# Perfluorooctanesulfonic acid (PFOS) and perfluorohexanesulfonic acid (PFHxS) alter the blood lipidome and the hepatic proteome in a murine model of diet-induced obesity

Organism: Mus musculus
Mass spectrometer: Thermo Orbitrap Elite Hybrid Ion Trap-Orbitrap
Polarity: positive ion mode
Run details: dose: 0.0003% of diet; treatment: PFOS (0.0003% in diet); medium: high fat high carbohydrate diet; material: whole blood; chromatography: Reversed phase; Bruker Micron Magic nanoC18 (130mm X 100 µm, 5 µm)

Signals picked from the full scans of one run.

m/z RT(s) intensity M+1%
367.263 2243 1.1e3 -
469.313 2243 9.8e2 -
372.310 2244 4.8e3 26
395.117 2244 1.4e3 -
470.080 2244 1.2e3 -
671.501 2244 1.1e3 -
393.279 2244 1.1e3 -
483.151 2244 9.3e2 -
418.016 2248 1.1e3 -
832.581 2248 9.8e2 -
707.540 2248 9.4e2 -
380.135 2248 8.1e2 -
374.102 2250 2.7e3 -
360.066 2250 1.9e3 -
409.133 2250 1.9e3 -
421.256 2250 1.6e3 -
530.139 2250 1.2e3 -
354.724 2250 9.4e2 -
528.307 2252 8.7e2 -
353.041 2253 5.1e3 -
399.046 2253 1.7e3 -
364.261 2253 1.2e3 -
369.012 2253 1.1e3 -
354.806 2255 1.4e3 -
725.555 2255 1.1e3 -
355.419 2255 1.1e3 -
369.085 2260 5.5e3 23
398.327 2260 2.7e3 -
480.307 2260 1.3e3 -
595.154 2260 1.0e3 -
462.146 2260 9.8e2 -
453.104 2260 8.1e2 -
628.193 2263 7.9e3 52
383.063 2263 1.1e3 -
719.540 2263 8.6e2 -
761.200 2266 7.6e3 -
369.351 2266 4.7e3 -
776.230 2266 3.3e3 66
762.597 2266 1.8e3 -
1222.343 2266 1.4e3 -
